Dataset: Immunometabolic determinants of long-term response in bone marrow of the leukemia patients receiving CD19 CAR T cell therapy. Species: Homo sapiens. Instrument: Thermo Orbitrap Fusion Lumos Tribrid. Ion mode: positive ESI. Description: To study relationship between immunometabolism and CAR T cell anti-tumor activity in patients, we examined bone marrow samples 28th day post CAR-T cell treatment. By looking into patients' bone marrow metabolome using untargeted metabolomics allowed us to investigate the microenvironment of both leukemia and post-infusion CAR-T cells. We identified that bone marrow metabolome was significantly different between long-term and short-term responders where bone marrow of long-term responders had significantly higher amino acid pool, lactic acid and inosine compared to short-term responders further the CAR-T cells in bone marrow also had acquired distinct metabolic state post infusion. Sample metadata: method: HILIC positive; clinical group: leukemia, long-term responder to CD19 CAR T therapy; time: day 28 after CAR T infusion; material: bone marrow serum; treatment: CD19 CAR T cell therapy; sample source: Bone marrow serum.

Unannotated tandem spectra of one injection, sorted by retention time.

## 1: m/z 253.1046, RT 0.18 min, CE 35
44.021 5; 50.953 6;
52.989 6; 67.901 5;
85.945 27; 86.945 28;
95.085 7; 109.881 5;
111.953 6; 127.956 52;
128.956 71; 129.963 14;
145.966 72; 146.966 100;
147.974 8; 163.976 21;
164.977 38; 168.981 5;
169.982 11; 187.977 28;
188.977 61; 203.766 5;
205.987 17; 206.988 46;
211.993 18; 230.005 11;
238.080 19; 253.104 65

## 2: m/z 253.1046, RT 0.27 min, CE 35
44.021 6; 85.945 25;
86.945 35; 95.085 6;
103.956 6; 104.956 7;
109.133 5; 127.956 52;
128.956 79; 129.964 8;
138.913 5; 145.966 69;
146.966 100; 163.977 26;
164.977 25; 169.982 11;
187.977 30; 188.977 67;
205.987 14; 206.988 56;
211.994 20; 230.006 13;
238.081 13; 253.104 61

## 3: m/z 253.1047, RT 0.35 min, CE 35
56.049 5; 61.919 6;
71.083 7; 82.866 5;
85.945 33; 86.087 6;
86.945 47; 93.023 6;
100.118 5; 110.953 6;
127.956 73; 128.956 83;
128.964 12; 129.964 8;
145.966 80; 146.966 100;
147.964 6; 163.977 18;
164.977 35; 168.982 7;
187.977 33; 188.977 74;
205.987 22; 206.988 48;
211.994 18; 230.005 16;
238.080 22; 253.104 63

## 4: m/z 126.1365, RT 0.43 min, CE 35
40.026 30; 41.040 28;
42.034 65; 48.066 28;
57.070 43; 61.092 34;
62.088 100; 64.021 28;
69.044 89; 70.048 65;
80.049 30; 109.148 29;
110.079 31

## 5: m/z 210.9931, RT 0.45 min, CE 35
41.038 30; 43.018 100;
50.934 27; 50.984 27;
55.054 100; 59.049 39;
67.054 78; 79.054 38;
81.069 84; 85.945 27;
91.054 30; 95.085 82;
101.040 26

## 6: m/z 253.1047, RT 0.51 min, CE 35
44.021 7; 57.072 5;
60.926 5; 85.945 31;
86.945 28; 92.978 6;
95.085 6; 127.956 52;
128.956 83; 129.964 11;
145.966 73; 146.966 100;
163.977 23; 164.898 5;
164.977 29; 168.982 5;
169.982 8; 187.977 31;
188.977 63; 205.987 17;
206.988 49; 211.994 14;
230.004 14; 238.081 10;
253.104 59

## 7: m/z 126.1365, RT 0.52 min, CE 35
41.038 29; 42.034 52;
53.039 31; 57.070 33;
58.073 37; 60.038 26;
61.092 31; 61.932 25;
62.088 84; 69.044 100;
70.048 53; 87.979 27;
89.099 28; 105.051 29;
110.079 61; 111.087 65

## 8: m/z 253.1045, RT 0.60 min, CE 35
81.070 5; 85.073 5;
85.945 26; 86.945 32;
103.956 8; 110.945 6;
120.048 6; 127.956 61;
128.956 84; 129.963 9;
145.966 81; 146.966 100;
163.977 22; 164.977 26;
168.982 11; 169.982 8;
187.977 30; 188.977 60;
196.945 5; 204.082 5;
205.987 20; 206.254 5;
206.988 57; 206.999 8;
211.993 8; 230.004 12;
238.081 21; 253.104 53

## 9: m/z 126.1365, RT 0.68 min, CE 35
42.034 35; 57.004 27;
58.073 36; 61.092 26;
62.088 100; 69.044 71;
70.048 81; 81.070 36;
87.034 26; 110.079 40;
111.087 52

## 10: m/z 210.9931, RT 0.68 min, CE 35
43.018 94; 54.925 28;
55.054 90; 57.070 41;
67.054 100; 81.070 77;
85.918 27; 93.069 28;
95.085 92; 96.037 28;
103.968 31; 109.101 40;
113.914 27; 192.065 29

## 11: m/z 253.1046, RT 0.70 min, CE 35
44.021 6; 49.961 5;
51.015 5; 52.933 4;
85.945 27; 86.945 31;
109.101 5; 127.955 60;
128.956 88; 145.966 81;
146.966 100; 159.959 5;
163.977 35; 164.977 38;
169.983 12; 170.966 10;
187.977 30; 188.977 68;
205.987 21; 206.988 65;
211.994 20; 229.175 5;
230.005 15; 238.081 18;
253.104 68

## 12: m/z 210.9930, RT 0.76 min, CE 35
43.018 96; 55.054 85;
67.054 85; 69.070 51;
81.070 100; 83.085 39;
85.945 28; 93.070 34;
95.085 94; 97.065 29;
109.101 31; 111.842 32;
114.980 26; 140.050 29;
145.078 34; 147.116 33;
166.142 32; 171.935 31;
198.060 33

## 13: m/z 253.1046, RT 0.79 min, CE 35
53.016 6; 81.070 6;
85.945 19; 86.945 27;
103.955 6; 120.151 6;
127.956 46; 128.956 60;
129.964 6; 134.914 6;
145.966 65; 146.966 100;
154.859 6; 163.977 20;
164.977 35; 167.940 6;
187.977 23; 188.798 6;
188.977 68; 203.054 6;
205.987 19; 206.988 51;
211.994 17; 229.003 6;
230.004 7; 233.055 6;
238.081 19; 253.104 60

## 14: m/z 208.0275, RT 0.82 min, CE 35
41.021 40; 55.054 43;
67.054 67; 79.054 100;
81.070 56; 93.070 47;
95.085 67; 107.073 45;
156.079 41; 192.138 48

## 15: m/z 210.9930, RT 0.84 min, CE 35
43.018 66; 55.054 96;
66.895 34; 67.054 100;
78.914 33; 81.070 92;
90.112 31; 93.070 39;
95.085 95; 100.086 31;
109.101 45; 154.883 36;
202.981 34

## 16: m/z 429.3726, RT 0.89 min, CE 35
57.070 11; 71.085 7;
81.070 4; 85.101 4;
95.085 5; 109.101 4;
137.096 4; 149.096 10;
163.111 18; 164.083 4;
165.091 100; 175.111 5;
177.091 11; 191.106 10;
205.122 11; 219.138 6;
429.372 15

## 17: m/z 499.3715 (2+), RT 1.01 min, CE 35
83.085 8; 87.044 14;
87.080 13; 89.059 100;
101.059 20; 101.096 19;
103.075 58; 115.111 14;
117.091 9; 129.091 5;
131.106 15; 133.086 31;
145.122 25; 147.101 31;
159.138 56; 161.117 9;
173.153 13; 177.112 6;
178.290 10; 189.148 6;
191.128 18; 203.164 16;
205.143 16; 217.180 8;
219.159 5; 249.170 6;
490.860 5; 706.495 5

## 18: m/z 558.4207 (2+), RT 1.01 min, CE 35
83.085 5; 87.044 4;
87.080 8; 89.060 36;
95.085 3; 101.060 8;
101.096 11; 103.075 26;
115.112 11; 117.091 4;
131.106 8; 133.086 9;
145.122 16; 147.101 9;
159.138 52; 161.117 3;
173.153 11; 175.133 2;
189.148 4; 191.128 5;
203.164 14; 205.143 4;
217.180 9; 249.169 3;
522.438 4; 540.448 7;
541.394 44; 558.420 100

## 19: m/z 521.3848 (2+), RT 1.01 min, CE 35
83.085 9; 87.044 16;
87.080 12; 89.059 100;
101.059 20; 101.096 18;
103.075 49; 115.112 15;
117.091 7; 129.091 6;
131.106 14; 133.086 37;
145.122 25; 147.101 31;
159.138 54; 161.117 9;
173.153 12; 177.112 9;
189.148 8; 191.128 17;
203.164 21; 205.143 16;
217.180 9; 249.170 6;
263.701 5; 485.400 5;
503.411 10; 512.872 8

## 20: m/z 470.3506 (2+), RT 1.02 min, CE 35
83.085 8; 87.044 13;
87.080 12; 89.059 100;
101.059 28; 101.096 18;
103.075 52; 115.111 14;
117.091 9; 131.106 11;
133.086 32; 145.086 4;
145.122 22; 147.101 28;
159.138 50; 161.117 13;
173.153 12; 177.112 7;
178.286 12; 191.128 15;
203.164 15; 205.143 15;
217.180 10; 219.159 5;
249.169 6; 389.342 6;
453.343 9; 750.524 5

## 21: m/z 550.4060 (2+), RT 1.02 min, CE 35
83.085 6; 87.044 14;
87.080 13; 89.059 100;
101.059 29; 101.096 17;
103.075 56; 115.075 7;
115.111 15; 117.091 12;
129.091 7; 131.106 14;
133.086 42; 145.122 24;
147.101 33; 159.138 56;
161.117 11; 173.154 20;
177.112 9; 178.290 8;
189.148 7; 191.128 14;
203.164 16; 205.143 17;
217.180 12; 532.444 8;
541.894 7; 808.567 7

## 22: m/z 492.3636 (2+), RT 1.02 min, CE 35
83.085 5; 87.044 15;
87.080 11; 89.059 100;
101.059 18; 101.096 17;
103.075 38; 115.111 12;
117.091 6; 129.091 4;
131.106 11; 133.086 35;
145.122 24; 147.101 23;
159.138 44; 161.117 6;
173.153 7; 177.112 8;
178.291 6; 189.148 6;
191.128 16; 203.164 14;
205.143 11; 217.179 6;
235.154 4; 249.170 5;
263.701 4; 483.852 3

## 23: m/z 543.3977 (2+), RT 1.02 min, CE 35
83.085 6; 87.044 14;
87.080 11; 89.059 100;
101.059 18; 101.096 18;
103.075 42; 115.112 11;
117.091 8; 131.106 13;
133.086 37; 145.122 21;
147.101 26; 159.138 47;
161.117 8; 173.154 9;
177.112 9; 178.289 8;
189.149 6; 191.128 17;
203.164 14; 205.143 12;
217.180 7; 249.170 6;
285.715 5; 534.887 5;
543.400 13; 750.523 5

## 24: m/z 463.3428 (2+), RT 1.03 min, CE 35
81.070 4; 83.085 7;
87.044 14; 87.080 10;
89.059 100; 101.059 14;
101.096 13; 103.075 37;
115.111 7; 117.091 4;
129.091 4; 131.106 10;
133.085 36; 145.122 21;
147.101 22; 159.138 35;
161.117 5; 173.153 4;
177.112 8; 178.291 7;
189.148 6; 191.127 13;
203.164 14; 205.143 9;
217.179 4; 249.169 5;
445.367 7; 463.340 6

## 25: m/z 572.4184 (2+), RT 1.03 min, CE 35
83.085 6; 87.044 15;
87.080 11; 89.059 100;
101.059 29; 101.096 17;
103.075 48; 115.075 7;
115.111 15; 117.090 7;
129.091 6; 131.106 13;
133.085 36; 145.122 20;
147.101 33; 149.610 5;
159.137 42; 161.117 11;
173.153 12; 177.112 8;
189.148 8; 191.127 14;
203.164 17; 205.143 14;
217.179 8; 285.714 6;
563.905 7; 852.584 6

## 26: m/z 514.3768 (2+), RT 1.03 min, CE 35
83.085 7; 87.044 15;
87.080 9; 89.059 100;
101.059 19; 101.096 17;
103.075 37; 115.075 4;
115.112 10; 117.091 7;
131.106 9; 133.086 42;
145.122 21; 147.101 27;
159.138 41; 161.117 6;
173.154 7; 177.112 11;
178.288 6; 189.148 7;
191.128 19; 203.164 13;
205.143 10; 217.180 6;
235.154 5; 249.170 4;
256.693 4; 505.864 6

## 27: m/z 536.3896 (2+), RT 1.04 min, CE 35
83.085 6; 87.044 17;
87.080 8; 89.059 100;
101.059 15; 101.096 15;
103.075 35; 115.111 9;
117.090 5; 129.090 6;
131.106 10; 133.085 43;
145.122 21; 147.101 25;
159.137 37; 161.117 6;
173.153 6; 177.112 12;
178.292 9; 189.148 8;
191.127 18; 203.164 16;
205.143 7; 217.179 6;
256.692 4; 501.393 5;
527.875 9; 536.393 6

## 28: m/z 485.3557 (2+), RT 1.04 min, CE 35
83.085 4; 87.044 17;
87.080 10; 89.059 100;
101.059 21; 101.096 14;
103.075 39; 115.111 8;
117.090 5; 129.090 6;
131.106 9; 133.085 42;
145.122 18; 147.101 20;
159.137 31; 161.117 6;
173.153 5; 177.112 9;
178.289 25; 189.148 5;
191.127 11; 203.163 13;
205.143 7; 217.180 4;
235.154 6; 285.714 4;
293.196 4; 467.387 8

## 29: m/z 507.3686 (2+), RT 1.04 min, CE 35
83.085 5; 87.044 14;
87.080 7; 89.059 100;
101.059 13; 101.096 12;
103.075 29; 115.111 7;
117.091 6; 129.091 5;
131.106 10; 133.085 42;
145.122 22; 147.101 20;
159.137 29; 161.117 5;
173.153 4; 177.112 12;
178.286 10; 189.148 8;
191.127 14; 203.163 10;
205.143 7; 217.179 4;
235.153 4; 249.169 5;
256.693 4; 507.365 4

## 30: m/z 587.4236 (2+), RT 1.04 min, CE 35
87.044 16; 87.080 7;
89.059 100; 101.059 20;
101.096 15; 103.075 34;
115.111 13; 117.091 13;
129.090 10; 131.106 14;
133.085 62; 145.122 25;
147.101 34; 159.137 51;
173.153 13; 175.132 7;
177.111 20; 178.287 51;
189.148 16; 191.127 30;
203.164 20; 205.143 11;
217.179 9; 235.153 11;
256.694 7; 345.289 7;
587.419 25; 1172.322 7

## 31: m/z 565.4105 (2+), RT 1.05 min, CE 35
87.044 20; 89.059 100;
101.059 27; 101.096 9;
103.075 29; 129.091 11;
131.071 9; 131.106 9;
133.086 55; 145.122 22;
147.101 24; 148.518 8;
149.605 13; 149.616 13;
149.628 13; 149.639 8;
159.138 24; 173.154 9;
177.112 15; 178.288 11;
191.128 14; 205.143 9;
207.132 8; 219.885 8;
243.376 9; 323.488 8;
987.615 8; 1097.290 8

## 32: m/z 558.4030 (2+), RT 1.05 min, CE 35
87.044 27; 87.080 8;
89.059 100; 101.059 29;
101.096 13; 103.075 23;
111.075 6; 117.091 11;
125.048 7; 130.086 7;
131.106 11; 133.085 56;
142.870 8; 145.122 20;
147.102 17; 159.138 28;
173.154 12; 177.112 16;
178.290 60; 189.149 7;
191.128 14; 203.164 8;
235.615 7; 328.558 7;
348.284 7; 407.247 6;
703.676 7; 849.198 8

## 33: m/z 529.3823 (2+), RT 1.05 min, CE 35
81.921 8; 85.046 9;
87.044 14; 89.059 100;
91.626 8; 101.059 15;
101.096 13; 103.075 35;
133.086 59; 145.122 21;
147.101 17; 159.137 17;
164.849 10; 177.112 18;
178.285 50; 178.295 14;
188.902 9; 191.127 16;
203.163 10; 216.926 9;
237.914 9; 242.331 9;
257.978 9; 265.539 8;
327.844 10; 725.772 10;
836.303 10

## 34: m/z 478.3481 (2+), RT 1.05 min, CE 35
77.828 9; 87.044 16;
89.059 100; 94.350 11;
102.020 11; 103.075 27;
133.085 43; 145.122 14;
147.101 16; 159.137 15;
164.854 12; 178.282 30;
178.292 83; 184.106 11;
196.719 11; 215.681 11;
329.610 10; 413.381 12;
448.600 12; 604.931 13;
918.660 14

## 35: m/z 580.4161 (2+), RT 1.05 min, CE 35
89.059 30; 90.692 7;
98.893 9; 99.492 8;
103.755 9; 105.338 9;
117.753 9; 127.580 11;
128.727 10; 133.086 26;
138.507 12; 146.803 12;
152.610 11; 160.566 11;
178.285 100; 178.295 25;
205.790 11; 241.000 13;
348.059 14; 764.296 17;
787.302 14; 806.573 16;
820.652 14

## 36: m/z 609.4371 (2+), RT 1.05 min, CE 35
89.059 100; 100.392 30;
128.589 33; 146.282 41;
149.587 42; 149.598 63;
149.612 89; 149.623 88;
149.635 68; 149.646 43;
150.780 46; 154.886 39;
161.698 45; 168.206 44;
170.817 47; 210.369 49;
218.218 57; 310.681 61;
316.840 54; 399.442 54;
469.708 57; 763.415 69;
1005.768 52; 1153.715 62

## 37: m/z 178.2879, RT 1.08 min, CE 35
51.059 46; 55.023 50;
91.054 100; 93.033 56;
105.070 68; 121.124 50

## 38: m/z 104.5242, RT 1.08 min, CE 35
57.965 50; 58.065 100;
67.083 52; 78.943 46

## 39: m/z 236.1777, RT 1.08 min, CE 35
58.065 5; 86.096 100;
87.099 57

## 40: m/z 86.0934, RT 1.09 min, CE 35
42.034 3; 58.065 42;
62.028 1; 73.082 1;
86.096 100

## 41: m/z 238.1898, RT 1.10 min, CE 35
52.997 58; 57.901 46;
61.953 48; 86.096 100;
87.100 95; 94.916 54;
151.097 52; 196.009 52

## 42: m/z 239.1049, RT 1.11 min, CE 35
45.033 100; 78.019 50;
87.099 51; 89.059 58

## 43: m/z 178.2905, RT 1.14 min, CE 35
91.054 100; 91.998 22;
164.856 22; 167.089 21

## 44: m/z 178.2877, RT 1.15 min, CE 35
40.925 48; 58.065 78;
63.953 40; 65.084 42;
73.007 42; 80.054 41;
91.054 100; 111.899 44;
111.932 49

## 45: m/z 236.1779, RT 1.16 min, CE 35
58.065 5; 86.096 100;
87.099 55

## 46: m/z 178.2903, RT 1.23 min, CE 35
65.038 57; 91.054 98;
92.049 48; 109.075 47;
114.091 47; 131.051 42;
137.071 100

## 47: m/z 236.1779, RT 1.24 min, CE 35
58.065 4; 86.096 100;
87.099 53

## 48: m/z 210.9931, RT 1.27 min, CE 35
43.018 55; 52.893 33;
52.897 35; 55.054 100;
67.054 69; 79.054 42;
81.070 56; 83.085 46;
93.070 42; 95.085 81;
190.777 35

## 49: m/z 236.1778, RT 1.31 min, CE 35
58.065 5; 86.096 100;
87.099 53

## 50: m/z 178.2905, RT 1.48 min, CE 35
43.924 27; 44.049 56;
51.937 27; 58.065 36;
71.043 25; 87.989 30;
91.054 100; 92.049 31;
114.091 81; 121.088 32;
137.070 55

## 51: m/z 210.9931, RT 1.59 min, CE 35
41.018 26; 42.969 32;
43.018 62; 55.054 99;
67.054 100; 75.943 28;
76.977 28; 79.054 49;
81.070 84; 83.085 32;
95.085 72; 203.786 30;
204.804 32
